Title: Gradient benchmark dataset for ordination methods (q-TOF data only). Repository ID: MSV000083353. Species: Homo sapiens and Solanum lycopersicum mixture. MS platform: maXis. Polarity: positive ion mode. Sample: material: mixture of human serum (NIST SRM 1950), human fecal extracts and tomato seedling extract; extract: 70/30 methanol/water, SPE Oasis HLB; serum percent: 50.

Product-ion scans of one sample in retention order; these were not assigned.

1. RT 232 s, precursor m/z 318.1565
91.0517 = 4% / 120.0789 = 9% / 121.0824 = 4% / 126.0876 = 5% / 131.0831 = 5% / 133.0948 = 7% / 135.1128 = 6% / 136.0891 = 7% / 180.1020 = 100% / 181.0993 = 11% / 182.0573 = 7% / 203.1127 = 5% / 206.0482 = 18% / 224.0282 = 5% / 224.0610 = 27% / 240.0503 = 7% / 242.0693 = 54% / 243.0747 = 9% / 246.0671 = 4% / 254.0728 = 4% / 258.0627 = 8% / 265.0832 = 6%

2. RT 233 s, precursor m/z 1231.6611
101.0597 = 5% / 129.0990 = 5% / 142.0556 = 7% / 155.0676 = 30% / 159.0573 = 5% / 180.1017 = 5% / 205.1026 = 5% / 213.1103 = 6% / 306.2071 = 5% / 313.1266 = 5% / 332.1423 = 5% / 349.1480 = 7% / 367.1493 = 15% / 403.1397 = 5% / 414.3006 = 5% / 456.2161 = 23% / 466.2392 = 5% / 510.1763 = 12% / 510.2280 = 35% / 511.2309 = 16% / 635.3096 = 100% / 636.3107 = 47% / 637.3214 = 6% / 639.2940 = 6% / 817.3663 = 5% / 927.4868 = 6% / 1231.6611 = 34%

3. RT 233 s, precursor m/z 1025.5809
97.0262 = 4% / 102.0601 = 3% / 111.0421 = 4% / 141.0550 = 6% / 156.0734 = 4% / 180.1016 = 5% / 206.0955 = 3% / 207.1090 = 4% / 217.1069 = 6% / 315.1721 = 5% / 327.1700 = 4% / 341.1408 = 3% / 367.1553 = 8% / 456.2180 = 19% / 457.2171 = 4% / 474.2258 = 3% / 510.2306 = 45% / 511.2224 = 10% / 633.3054 = 8% / 635.2495 = 5% / 635.3164 = 100% / 636.3170 = 36% / 637.3177 = 4% / 651.2853 = 5%

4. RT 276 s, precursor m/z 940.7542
84.0772 = 3% / 102.0526 = 2% / 129.1005 = 11% / 181.0966 = 3% / 187.1071 = 100% / 188.1091 = 6% / 209.0905 = 12% / 214.1232 = 2% / 242.1871 = 4% / 243.1349 = 2% / 298.1409 = 9% / 316.1531 = 9% / 329.1510 = 2% / 343.1615 = 2% / 350.1371 = 2% / 353.2215 = 2% / 410.2427 = 4% / 481.2599 = 2% / 499.2806 = 3% / 499.3153 = 3% / 592.2672 = 2% / 618.3546 = 2% / 624.3639 = 2% / 646.3687 = 3% / 720.3593 = 4% / 722.3536 = 3% / 833.4611 = 3% / 849.3873 = 2%

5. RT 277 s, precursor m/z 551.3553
122.0914 = 2% / 124.0751 = 4% / 126.0900 = 2% / 134.0959 = 3% / 136.1113 = 55% / 137.1135 = 9% / 138.0903 = 2% / 165.0896 = 1% / 180.1015 = 100% / 181.1040 = 11% / 184.0711 = 2% / 252.1665 = 1% / 259.1385 = 1% / 259.1808 = 32% / 260.1844 = 6% / 299.1778 = 2% / 300.1863 = 3% / 301.1946 = 9% / 302.1956 = 1% / 305.1905 = 3% / 426.2746 = 11% / 427.2810 = 4%

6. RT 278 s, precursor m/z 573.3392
146.0557 = 19% / 148.0702 = 17% / 161.1299 = 5% / 184.0660 = 5% / 186.1232 = 5% / 195.0981 = 6% / 202.0849 = 100% / 203.0450 = 7% / 203.0853 = 19% / 240.0881 = 6% / 247.0896 = 6% / 269.1609 = 12% / 281.1621 = 8% / 300.1557 = 5% / 315.1669 = 73% / 316.1733 = 18% / 327.1651 = 38% / 328.1711 = 8% / 490.0089 = 8% / 514.3875 = 7% / 515.2812 = 5% / 515.3825 = 6% / 523.2896 = 5% / 551.2907 = 12% / 557.4498 = 5% / 570.3134 = 6% / 571.2886 = 6% / 573.3436 = 17%

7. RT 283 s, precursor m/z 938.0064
102.0532 = 7% / 129.1001 = 16% / 136.0741 = 6% / 155.0731 = 8% / 186.1237 = 5% / 187.0742 = 8% / 187.1075 = 100% / 188.1156 = 7% / 200.1364 = 5% / 209.0900 = 17% / 242.1872 = 8% / 259.0903 = 7% / 298.1486 = 9% / 300.1575 = 8% / 311.1700 = 9% / 357.2278 = 5% / 371.1458 = 11% / 389.1558 = 5% / 428.2605 = 5% / 435.2193 = 5% / 456.2544 = 5% / 484.2393 = 6% / 499.2824 = 5% / 515.2884 = 5% / 551.2449 = 8% / 585.3601 = 6% / 670.3907 = 5% / 720.3540 = 7%

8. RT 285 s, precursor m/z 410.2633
98.9796 = 8% / 113.0618 = 4% / 145.1014 = 5% / 147.1178 = 5% / 191.1106 = 5% / 202.0932 = 5% / 213.1575 = 5% / 217.1527 = 4% / 238.2522 = 100% / 239.2573 = 20% / 240.2571 = 5% / 256.2661 = 21% / 257.2687 = 6% / 336.2319 = 9% / 337.2282 = 6% / 339.2184 = 6% / 351.1552 = 4% / 392.2577 = 7%

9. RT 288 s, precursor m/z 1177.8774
339.2684 = 6% / 340.2721 = 1% / 357.2787 = 100% / 358.2820 = 25% / 359.2859 = 3% / 375.2894 = 17% / 376.2927 = 4% / 393.2999 = 1% / 767.5816 = 2% / 768.5859 = 1% / 785.5930 = 11% / 786.5961 = 5% / 787.6006 = 1%

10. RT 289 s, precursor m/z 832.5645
142.0244 = 1% / 155.0096 = 2% / 198.0529 = 2% / 216.0622 = 5% / 268.2622 = 6% / 299.2576 = 100% / 300.2614 = 18% / 301.2652 = 2% / 357.2807 = 3% / 379.2245 = 9% / 380.2286 = 2% / 401.3405 = 1% / 422.2661 = 22% / 423.2688 = 5% / 437.1940 = 2% / 440.2767 = 62% / 441.2812 = 14% / 442.2810 = 2%

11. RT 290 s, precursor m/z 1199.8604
413.2664 = 5% / 414.2699 = 1% / 415.2817 = 100% / 416.2848 = 24% / 417.2876 = 3% / 433.2912 = 12% / 434.2951 = 3% / 807.5732 = 8% / 808.5745 = 4% / 809.5789 = 1%

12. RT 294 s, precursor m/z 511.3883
120.0790 = 7% / 133.0987 = 7% / 135.1171 = 5% / 137.1057 = 100% / 138.1089 = 8% / 149.0936 = 6% / 162.1152 = 13% / 175.1501 = 5% / 187.1480 = 6% / 211.1489 = 8% / 213.1614 = 11% / 215.1818 = 7% / 227.1765 = 6% / 229.1571 = 9% / 229.1937 = 6% / 231.1729 = 5% / 244.1734 = 5% / 265.1935 = 8% / 321.2584 = 26% / 322.2556 = 5% / 339.2682 = 27% / 340.2738 = 8% / 454.2303 = 6% / 457.3631 = 6% / 475.3717 = 36% / 476.3740 = 10% / 493.3766 = 10% / 494.3831 = 6%

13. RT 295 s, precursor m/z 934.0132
129.1001 = 10% / 143.1171 = 5% / 171.1118 = 7% / 187.1069 = 100% / 188.1106 = 11% / 209.0908 = 10% / 210.0966 = 6% / 242.1882 = 5% / 274.0900 = 7% / 298.1396 = 4% / 300.1589 = 6% / 316.1512 = 6% / 343.1625 = 4% / 371.1405 = 34% / 372.1445 = 6% / 411.2522 = 4% / 456.2252 = 5% / 484.2230 = 27% / 485.2256 = 6% / 486.2252 = 4% / 494.3266 = 10% / 495.3266 = 4% / 499.2802 = 10% / 597.3031 = 15% / 598.3066 = 13% / 612.3808 = 5% / 613.3171 = 5% / 826.4135 = 7%

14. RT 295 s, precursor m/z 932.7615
129.1013 = 16% / 143.1153 = 7% / 171.1145 = 7% / 173.0873 = 6% / 184.0715 = 6% / 185.1288 = 6% / 187.1069 = 100% / 188.1093 = 13% / 209.0892 = 12% / 211.1461 = 8% / 274.0846 = 12% / 298.1403 = 10% / 316.1565 = 6% / 343.1454 = 7% / 344.1476 = 7% / 371.1393 = 46% / 372.1411 = 8% / 428.2474 = 8% / 456.2272 = 12% / 484.2246 = 34% / 485.2284 = 10% / 494.3154 = 7% / 499.2895 = 6% / 500.2883 = 5% / 597.3090 = 16% / 612.3705 = 5% / 666.3181 = 6% / 684.3334 = 7%

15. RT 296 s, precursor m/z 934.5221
129.1002 = 25% / 171.1101 = 21% / 183.1492 = 11% / 187.1073 = 100% / 188.1093 = 11% / 209.0945 = 18% / 228.1363 = 9% / 260.1624 = 11% / 270.1817 = 11% / 274.0852 = 25% / 298.1380 = 10% / 313.1831 = 11% / 313.2197 = 9% / 341.2186 = 15% / 343.1429 = 21% / 359.2304 = 12% / 371.1393 = 71% / 372.1396 = 20% / 398.2431 = 9% / 456.2286 = 25% / 481.2810 = 11% / 484.2233 = 72% / 485.2238 = 32% / 499.2854 = 10% / 597.3067 = 61% / 598.3194 = 14% / 826.4186 = 10% / 841.4713 = 12%

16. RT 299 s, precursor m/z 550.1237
136.1090 = 19% / 154.9407 = 15% / 172.9536 = 39% / 180.0988 = 39% / 190.9606 = 41% / 192.9588 = 11% / 197.9826 = 11% / 210.9673 = 23% / 215.9956 = 17% / 228.9779 = 68% / 246.9928 = 13% / 272.0277 = 10% / 277.1380 = 10% / 300.1779 = 17% / 407.3187 = 11% / 417.1678 = 33% / 435.1834 = 100% / 436.1914 = 29% / 453.1929 = 39% / 475.9983 = 10% / 477.9897 = 17% / 478.2252 = 20% / 491.3445 = 12% / 509.3169 = 10% / 540.0060 = 19% / 547.3588 = 13% / 548.0502 = 17% / 548.3856 = 11%

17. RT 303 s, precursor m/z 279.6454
98.9838 = 8% / 104.1061 = 28% / 110.9755 = 7% / 118.9209 = 10% / 124.9988 = 48% / 131.0022 = 4% / 136.9318 = 6% / 146.9964 = 8% / 149.0112 = 8% / 154.9397 = 4% / 162.9501 = 12% / 165.0084 = 18% / 166.0611 = 5% / 171.0325 = 5% / 172.9532 = 17% / 180.9591 = 8% / 181.0252 = 20% / 184.0735 = 100% / 185.0772 = 4% / 190.9648 = 37% / 198.9685 = 12% / 210.9689 = 4% / 216.9792 = 38% / 221.0727 = 4% / 227.0967 = 5% / 228.9782 = 11% / 240.0988 = 15% / 257.1048 = 8%

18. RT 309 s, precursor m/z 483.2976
104.1072 = 16% / 124.9965 = 11% / 151.0763 = 11% / 163.1445 = 9% / 165.0922 = 13% / 177.0928 = 10% / 184.0741 = 100% / 185.0591 = 7% / 190.9556 = 6% / 214.9895 = 6% / 255.0895 = 6% / 299.2676 = 8% / 333.2410 = 38% / 334.2422 = 18% / 337.2716 = 6% / 338.2805 = 7% / 339.2864 = 9% / 481.2983 = 6% / 481.3294 = 7%

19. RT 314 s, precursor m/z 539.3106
86.0955 = 2% / 95.0844 = 2% / 104.1057 = 44% / 105.1071 = 1% / 109.1021 = 1% / 146.9816 = 19% / 163.0158 = 1% / 181.0248 = 2% / 184.0731 = 10% / 216.9790 = 5% / 240.1000 = 5% / 254.9965 = 1% / 319.1937 = 3% / 337.2039 = 9% / 337.2739 = 20% / 338.2063 = 3% / 338.2773 = 2% / 439.2201 = 3% / 443.2549 = 1% / 455.1889 = 2% / 473.1999 = 12% / 474.2022 = 4% / 483.2478 = 100% / 484.2530 = 5% / 502.2621 = 2% / 502.3306 = 11% / 503.3307 = 4% / 539.3177 = 1%

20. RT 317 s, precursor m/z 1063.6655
86.0965 = 2% / 104.1061 = 35% / 105.1097 = 4% / 184.0731 = 57% / 185.0740 = 4% / 186.0826 = 1% / 258.1108 = 2% / 483.2501 = 5% / 484.2500 = 2% / 502.3312 = 5% / 503.3332 = 2% / 507.2516 = 6% / 520.3401 = 100% / 521.3405 = 25% / 522.3375 = 3% / 526.3292 = 5% / 531.2406 = 2% / 534.3525 = 2% / 542.3170 = 10% / 543.3290 = 5% / 544.3403 = 84% / 545.3447 = 26% / 546.3449 = 5% / 558.3583 = 2% / 566.3223 = 10% / 567.3216 = 5% / 568.3279 = 2% / 1063.6687 = 11%

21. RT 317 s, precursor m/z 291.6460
86.0941 = 7% / 104.1049 = 37% / 112.9889 = 7% / 117.0689 = 6% / 121.1015 = 5% / 124.9985 = 36% / 131.0023 = 6% / 136.9310 = 18% / 149.0108 = 18% / 150.0343 = 4% / 154.9421 = 10% / 162.9458 = 17% / 166.0596 = 6% / 167.0220 = 6% / 172.9528 = 19% / 180.9581 = 12% / 181.0273 = 7% / 184.0725 = 100% / 190.9640 = 49% / 192.9566 = 6% / 198.9678 = 15% / 201.0370 = 5% / 216.9790 = 81% / 220.9696 = 6% / 228.9772 = 23% / 240.0942 = 5% / 254.9929 = 7% / 258.0493 = 7%

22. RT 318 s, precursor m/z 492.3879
104.1062 = 100% / 105.1078 = 6% / 125.0004 = 4% / 132.1001 = 39% / 141.0520 = 3% / 145.1004 = 3% / 161.0964 = 3% / 161.1315 = 3% / 165.0930 = 19% / 184.0719 = 22% / 201.1626 = 4% / 212.9966 = 3% / 223.1689 = 5% / 304.1595 = 3% / 310.7139 = 3% / 408.1909 = 3% / 492.3871 = 83%

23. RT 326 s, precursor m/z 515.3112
86.0908 = 2% / 104.1056 = 13% / 109.0933 = 2% / 124.9975 = 3% / 146.9812 = 78% / 154.9408 = 3% / 163.1057 = 3% / 165.0021 = 2% / 181.0241 = 3% / 184.0721 = 19% / 197.0853 = 2% / 216.9778 = 4% / 239.2370 = 6% / 240.1003 = 22% / 257.2474 = 9% / 258.0465 = 4% / 275.1632 = 2% / 294.9052 = 2% / 296.9584 = 4% / 313.2729 = 100% / 314.2745 = 6% / 322.9732 = 4% / 331.2092 = 2% / 334.9567 = 2% / 364.0226 = 4% / 376.0229 = 2% / 459.2475 = 45% / 513.3627 = 6%

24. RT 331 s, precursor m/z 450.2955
84.0789 = 8% / 95.0863 = 10% / 101.0432 = 5% / 123.1153 = 7% / 135.1143 = 6% / 142.0223 = 6% / 145.0987 = 7% / 149.0950 = 4% / 155.0090 = 5% / 165.0914 = 27% / 189.0940 = 4% / 227.1785 = 4% / 278.2847 = 100% / 279.2864 = 16% / 280.2966 = 6% / 296.2942 = 25% / 297.2950 = 12% / 308.1528 = 4% / 313.2722 = 24% / 348.3222 = 8% / 376.2531 = 5% / 397.3107 = 5% / 432.2854 = 9% / 450.2998 = 15%

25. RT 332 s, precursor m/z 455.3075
95.0841 = 2% / 98.9831 = 3% / 109.1009 = 1% / 123.1175 = 1% / 155.0094 = 4% / 165.0915 = 2% / 173.0192 = 2% / 216.0630 = 2% / 239.2371 = 4% / 257.2448 = 2% / 282.2780 = 16% / 283.2827 = 4% / 313.2737 = 100% / 314.2780 = 24% / 315.2777 = 3% / 393.2357 = 1%

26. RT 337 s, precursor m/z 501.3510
83.9525 = 2% / 86.0971 = 2% / 91.0528 = 2% / 104.1052 = 10% / 105.1039 = 2% / 119.0889 = 3% / 124.9977 = 2% / 126.0040 = 3% / 132.1047 = 2% / 184.0735 = 30% / 185.0767 = 14% / 186.0812 = 7% / 203.0654 = 6% / 204.0724 = 3% / 233.9669 = 2% / 269.9786 = 1% / 314.2799 = 2% / 337.2720 = 11% / 338.2808 = 3% / 339.1949 = 1% / 363.2877 = 7% / 478.3315 = 1% / 480.3420 = 2% / 483.3449 = 2% / 498.3436 = 4% / 499.3422 = 6% / 499.3771 = 7% / 501.3557 = 100%

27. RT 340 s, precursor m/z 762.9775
86.0961 = 3% / 104.1056 = 100% / 105.1093 = 3% / 184.0737 = 15% / 198.0925 = 2% / 240.0995 = 4% / 313.2744 = 10% / 449.2011 = 3% / 459.2486 = 29% / 460.2523 = 7% / 467.2073 = 2% / 478.2617 = 4% / 478.3276 = 17% / 479.3385 = 5% / 485.7769 = 2% / 496.3400 = 7% / 497.3557 = 3% / 510.3535 = 2% / 515.3157 = 5% / 515.8145 = 4% / 518.3210 = 26% / 519.3297 = 4% / 534.2880 = 3% / 555.1808 = 2% / 614.2487 = 2% / 658.2825 = 2% / 659.2951 = 2% / 762.9882 = 2%

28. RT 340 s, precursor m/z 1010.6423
86.0930 = 1% / 104.1057 = 45% / 105.1089 = 3% / 184.0723 = 4% / 313.2750 = 1% / 459.2480 = 40% / 460.2537 = 7% / 478.3327 = 2% / 496.3397 = 9% / 497.3468 = 2% / 510.3578 = 6% / 511.3519 = 1% / 515.3162 = 3% / 515.8075 = 1% / 518.3220 = 100% / 519.3254 = 17% / 520.3276 = 1% / 762.9887 = 2% / 763.4881 = 2% / 926.5173 = 2% / 927.5237 = 1%

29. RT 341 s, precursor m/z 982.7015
86.0945 = 1% / 104.1057 = 20% / 105.1090 = 1% / 184.0736 = 16% / 185.0779 = 1% / 313.2709 = 1% / 459.2495 = 41% / 460.2489 = 9% / 461.2562 = 1% / 478.3253 = 3% / 496.3407 = 37% / 497.3430 = 10% / 498.3435 = 2% / 518.3210 = 100% / 519.3246 = 23% / 520.3283 = 4%

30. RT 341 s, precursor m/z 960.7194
104.0818 = 2% / 104.1053 = 19% / 105.1076 = 1% / 155.0679 = 2% / 184.0719 = 32% / 185.0783 = 2% / 261.1558 = 1% / 339.2804 = 2% / 459.2511 = 6% / 460.2618 = 2% / 478.3304 = 9% / 479.3300 = 4% / 480.3273 = 1% / 487.3665 = 2% / 496.2401 = 2% / 496.3398 = 100% / 497.3428 = 31% / 498.3391 = 3% / 499.3620 = 1% / 500.3414 = 1% / 518.3250 = 13% / 519.3167 = 5%

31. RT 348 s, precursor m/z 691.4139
123.0381 = 2% / 167.1021 = 3% / 184.0746 = 3% / 189.0007 = 2% / 199.1175 = 3% / 217.1566 = 4% / 252.0167 = 2% / 253.0996 = 2% / 257.1528 = 100% / 258.1558 = 11% / 275.1642 = 6% / 287.2037 = 2% / 298.1795 = 3% / 354.3145 = 3% / 356.2213 = 3% / 357.2042 = 64% / 358.2071 = 22% / 359.2339 = 2% / 375.2278 = 2% / 401.2337 = 2% / 540.0070 = 3% / 602.0261 = 5% / 623.0414 = 2% / 689.4346 = 3%

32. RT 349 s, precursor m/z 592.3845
107.0843 = 2% / 112.0834 = 7% / 113.0669 = 2% / 115.0851 = 3% / 140.0819 = 4% / 149.1324 = 2% / 154.1048 = 2% / 157.0954 = 8% / 158.0810 = 6% / 171.1242 = 4% / 175.1165 = 2% / 177.1636 = 2% / 182.0928 = 12% / 184.0719 = 3% / 199.1189 = 20% / 200.1030 = 8% / 201.1151 = 2% / 217.1295 = 100% / 218.1331 = 7% / 240.0980 = 3% / 242.1635 = 2% / 261.0947 = 6% / 273.1423 = 3% / 286.1463 = 5% / 308.1247 = 5% / 320.1375 = 9% / 339.2131 = 2% / 592.3920 = 44%

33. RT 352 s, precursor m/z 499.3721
104.1050 = 14% / 105.1029 = 1% / 124.9990 = 4% / 147.1167 = 1% / 165.0898 = 3% / 184.0736 = 100% / 185.0737 = 8% / 186.0726 = 3% / 202.0209 = 5% / 258.1148 = 2% / 264.2728 = 2% / 282.2853 = 2% / 313.2752 = 3% / 337.2681 = 8% / 339.2889 = 6% / 379.2751 = 1% / 385.3027 = 2% / 415.3154 = 5% / 441.2340 = 2% / 459.2459 = 13% / 469.3668 = 7% / 470.3653 = 2% / 475.2102 = 5% / 476.2234 = 2% / 478.3304 = 4% / 496.3377 = 8% / 497.3611 = 4% / 499.3772 = 32%

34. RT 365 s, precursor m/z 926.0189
143.1156 = 30% / 171.1137 = 21% / 203.1370 = 13% / 228.1334 = 15% / 242.1521 = 12% / 270.1846 = 13% / 274.0871 = 18% / 313.1876 = 12% / 313.2255 = 12% / 339.2898 = 12% / 343.1427 = 16% / 359.2319 = 15% / 371.1389 = 80% / 372.1370 = 15% / 424.2512 = 11% / 456.2315 = 14% / 484.2251 = 100% / 485.2224 = 28% / 491.2766 = 16% / 492.2812 = 12% / 593.2605 = 18% / 597.3015 = 55% / 598.3118 = 29% / 668.3481 = 39% / 669.3475 = 16% / 739.3832 = 22% / 810.4084 = 16% / 922.0115 = 15%

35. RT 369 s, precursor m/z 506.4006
86.0935 = 2% / 104.1058 = 60% / 105.1089 = 8% / 132.0721 = 1% / 132.1002 = 16% / 133.1062 = 1% / 149.0206 = 1% / 150.9446 = 1% / 161.0317 = 1% / 165.0931 = 1% / 165.1574 = 1% / 173.1183 = 1% / 184.0727 = 12% / 187.1437 = 1% / 190.9630 = 1% / 216.1826 = 1% / 258.1093 = 1% / 296.0647 = 1% / 299.1434 = 1% / 332.2432 = 1% / 337.2124 = 1% / 451.2234 = 1% / 465.3368 = 1% / 492.3399 = 1% / 503.3639 = 2% / 504.3207 = 1% / 504.3570 = 1% / 506.4054 = 100%

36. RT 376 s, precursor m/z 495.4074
86.0921 = 4% / 104.1046 = 12% / 126.0932 = 4% / 133.1015 = 4% / 149.1003 = 4% / 155.0112 = 5% / 160.1203 = 7% / 184.0747 = 100% / 185.0766 = 5% / 189.0457 = 5% / 201.1342 = 6% / 202.0493 = 4% / 245.1112 = 4% / 258.1129 = 4% / 261.1873 = 4% / 279.0815 = 5% / 283.1701 = 4% / 327.2898 = 7% / 339.2929 = 7% / 455.3072 = 6% / 481.3277 = 7% / 493.3156 = 6%

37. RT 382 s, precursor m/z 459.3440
95.0863 = 4% / 97.1024 = 3% / 109.0989 = 4% / 121.0997 = 4% / 123.0416 = 4% / 135.1200 = 3% / 147.1173 = 5% / 149.0955 = 100% / 149.1327 = 5% / 150.1000 = 18% / 151.1031 = 3% / 163.1511 = 3% / 165.0921 = 11% / 187.1510 = 3% / 203.1039 = 3% / 204.1820 = 3% / 213.1667 = 3% / 283.1186 = 3% / 333.1698 = 3% / 351.1846 = 4% / 397.2377 = 5% / 415.2555 = 12% / 416.2561 = 4% / 433.2591 = 9% / 434.2737 = 3% / 451.2807 = 3% / 456.3120 = 3% / 457.3314 = 7%

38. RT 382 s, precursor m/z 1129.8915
141.0537 = 6% / 149.1306 = 7% / 153.0806 = 6% / 155.0713 = 18% / 175.0281 = 6% / 195.1379 = 7% / 196.1496 = 8% / 245.2276 = 10% / 263.2009 = 8% / 323.2692 = 17% / 324.2761 = 6% / 341.2840 = 26% / 357.2892 = 10% / 359.2961 = 100% / 360.2968 = 20% / 557.1904 = 5% / 751.5053 = 6%

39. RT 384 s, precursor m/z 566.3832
135.1171 = 1% / 137.0943 = 2% / 146.0594 = 2% / 151.0757 = 3% / 165.0903 = 100% / 166.0933 = 11% / 167.0964 = 1% / 177.0911 = 3% / 179.1074 = 3% / 189.0881 = 1% / 191.1061 = 3% / 192.0627 = 1% / 203.1078 = 1% / 205.1223 = 6% / 219.1366 = 2% / 358.2829 = 1% / 371.2914 = 2% / 427.3565 = 11% / 428.3613 = 4%

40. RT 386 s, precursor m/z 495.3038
93.0668 = 3% / 95.0824 = 6% / 98.9825 = 44% / 104.1053 = 2% / 109.0982 = 4% / 123.1174 = 3% / 125.0037 = 2% / 133.1034 = 3% / 135.1189 = 2% / 147.1134 = 2% / 149.0935 = 2% / 149.1280 = 2% / 155.0094 = 100% / 156.0153 = 4% / 161.1295 = 2% / 165.0918 = 5% / 173.0196 = 12% / 184.0732 = 25% / 185.0771 = 4% / 229.0473 = 6% / 230.0531 = 2% / 293.2140 = 2% / 331.0798 = 2% / 353.3120 = 4% / 415.2448 = 2% / 433.2575 = 4% / 434.2699 = 2% / 493.3356 = 2%

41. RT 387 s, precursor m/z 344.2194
84.0818 = 2% / 86.0948 = 2% / 103.0538 = 2% / 109.0974 = 1% / 112.0743 = 11% / 115.0523 = 2% / 117.0717 = 1% / 131.0483 = 3% / 133.0653 = 2% / 135.0425 = 100% / 136.0460 = 13% / 137.0476 = 1% / 145.0653 = 2% / 149.0599 = 3% / 154.1238 = 2% / 163.0740 = 1% / 169.1040 = 1% / 187.0733 = 1% / 197.0955 = 1% / 199.1163 = 2% / 201.1268 = 1% / 211.1103 = 2% / 215.1160 = 1% / 222.1839 = 6% / 223.1881 = 2% / 259.1329 = 1% / 344.2194 = 13%

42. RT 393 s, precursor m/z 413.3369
83.0812 = 4% / 115.0715 = 5% / 123.0789 = 11% / 133.0990 = 7% / 135.0799 = 7% / 135.1151 = 10% / 137.0559 = 7% / 147.1182 = 5% / 149.0938 = 10% / 149.1349 = 7% / 150.1017 = 4% / 151.0742 = 100% / 152.0797 = 7% / 163.0764 = 8% / 163.1098 = 5% / 165.0912 = 8% / 176.0805 = 7% / 177.0877 = 7% / 190.0961 = 4% / 191.1071 = 46% / 192.1084 = 9% / 203.1064 = 6% / 205.1221 = 17% / 215.1731 = 5% / 255.1803 = 5% / 271.2006 = 5% / 355.2228 = 5% / 411.2503 = 5%

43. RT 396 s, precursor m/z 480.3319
104.1042 = 2% / 111.0776 = 2% / 124.9999 = 3% / 137.0592 = 2% / 137.0914 = 3% / 145.0939 = 2% / 149.0936 = 5% / 155.0093 = 13% / 165.0912 = 19% / 166.0935 = 3% / 179.0771 = 4% / 187.1434 = 4% / 190.9579 = 3% / 239.1317 = 3% / 257.1401 = 16% / 275.1532 = 100% / 276.1577 = 11% / 277.1536 = 3% / 283.2651 = 3% / 293.1618 = 15% / 298.1738 = 3% / 311.1801 = 3% / 315.2117 = 3% / 319.2637 = 3% / 341.3080 = 13% / 441.3294 = 4% / 442.3305 = 2% / 459.2165 = 2%

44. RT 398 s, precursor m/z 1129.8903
135.1156 = 1% / 149.1316 = 3% / 163.1476 = 2% / 169.1217 = 2% / 177.1631 = 2% / 181.1219 = 1% / 191.1789 = 2% / 195.1374 = 4% / 203.1784 = 1% / 205.1946 = 2% / 209.1532 = 3% / 217.1939 = 1% / 223.1686 = 3% / 235.1685 = 1% / 237.1847 = 2% / 245.2262 = 3% / 249.1848 = 3% / 263.2000 = 3% / 277.2158 = 2% / 323.2730 = 5% / 324.2752 = 1% / 341.2832 = 14% / 342.2863 = 4% / 359.2938 = 100% / 360.2972 = 25% / 361.3004 = 3% / 699.5702 = 2% / 735.5919 = 1%

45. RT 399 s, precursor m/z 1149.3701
149.1315 = 3% / 163.1473 = 4% / 177.1623 = 4% / 195.1370 = 4% / 249.1841 = 4% / 263.1982 = 5% / 341.2856 = 10% / 342.2893 = 4% / 357.2780 = 10% / 359.2941 = 100% / 360.2971 = 25% / 361.3006 = 5% / 399.2866 = 88% / 400.2897 = 15% / 557.4117 = 5% / 557.9126 = 5% / 736.5551 = 4% / 737.0569 = 4% / 755.5287 = 31% / 756.5311 = 18% / 757.5319 = 6% / 773.5383 = 20% / 774.5425 = 9% / 775.5483 = 4% / 791.5472 = 5% / 792.5606 = 3% / 1113.8107 = 6% / 1114.8203 = 3%

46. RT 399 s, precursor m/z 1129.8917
135.1158 = 2% / 149.1314 = 3% / 163.1476 = 3% / 169.1218 = 2% / 177.1631 = 2% / 181.1221 = 1% / 191.1790 = 2% / 195.1373 = 4% / 205.1946 = 2% / 209.1532 = 3% / 217.1947 = 1% / 223.1691 = 3% / 231.2100 = 1% / 235.1692 = 1% / 237.1844 = 2% / 245.2261 = 3% / 249.1843 = 3% / 263.2003 = 3% / 277.2157 = 2% / 323.2728 = 5% / 324.2763 = 1% / 341.2835 = 14% / 342.2867 = 4% / 359.2939 = 100% / 360.2973 = 24% / 361.3000 = 3% / 699.5701 = 2% / 735.5912 = 1%

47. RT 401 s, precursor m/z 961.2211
149.1308 = 8% / 155.0733 = 6% / 177.1630 = 7% / 195.1381 = 12% / 209.1572 = 6% / 235.1692 = 7% / 237.1834 = 5% / 245.2259 = 8% / 249.1826 = 6% / 341.2830 = 13% / 342.2863 = 6% / 357.2733 = 9% / 358.2737 = 5% / 359.2943 = 100% / 360.2995 = 25% / 399.2873 = 49% / 400.2922 = 13% / 415.2507 = 7% / 433.2612 = 15% / 433.2786 = 15% / 451.2725 = 7% / 737.0333 = 6% / 755.5258 = 36% / 756.5381 = 19% / 757.5336 = 7% / 773.5397 = 21% / 774.5439 = 12% / 791.5387 = 6%

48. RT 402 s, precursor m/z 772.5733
107.0803 = 3% / 135.1144 = 4% / 149.1309 = 4% / 155.0699 = 6% / 163.1478 = 5% / 167.1120 = 4% / 169.1286 = 3% / 177.0198 = 3% / 191.1457 = 4% / 208.0634 = 4% / 257.2213 = 3% / 323.2651 = 6% / 356.1125 = 4% / 357.2881 = 5% / 359.2925 = 30% / 395.1376 = 3% / 397.2397 = 4% / 399.2869 = 100% / 400.2912 = 33% / 415.2590 = 8% / 433.2673 = 26% / 434.2673 = 8% / 451.2660 = 12% / 452.2720 = 3% / 657.4615 = 3% / 741.4362 = 3% / 755.5334 = 8% / 757.5283 = 3%

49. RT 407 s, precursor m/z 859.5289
99.0446 = 3% / 155.0700 = 3% / 171.0280 = 3% / 240.0920 = 3% / 311.1464 = 3% / 313.2651 = 6% / 429.3175 = 3% / 431.2257 = 3% / 437.1924 = 4% / 441.3279 = 3% / 481.2624 = 3% / 599.2783 = 3% / 656.8235 = 3% / 668.3913 = 3% / 824.5416 = 3% / 859.5372 = 100%

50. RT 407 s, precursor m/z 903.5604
104.1055 = 4% / 181.0901 = 4% / 260.0605 = 4% / 291.2316 = 6% / 313.2667 = 5% / 465.2990 = 4% / 467.2122 = 4% / 469.1540 = 4% / 478.3387 = 4% / 489.2884 = 4% / 524.3156 = 4% / 903.5669 = 100%

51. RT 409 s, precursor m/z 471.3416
85.0273 = 4% / 121.0614 = 7% / 146.0981 = 5% / 149.1304 = 4% / 161.1271 = 5% / 163.0747 = 4% / 165.0942 = 11% / 175.1522 = 7% / 181.0858 = 4% / 203.1063 = 7% / 205.1274 = 4% / 232.0862 = 4% / 235.0096 = 4% / 254.8993 = 4% / 271.1086 = 4% / 321.2777 = 22% / 322.2809 = 7% / 353.2073 = 4% / 407.2163 = 4% / 468.3905 = 4% / 469.3040 = 4% / 471.3425 = 100%
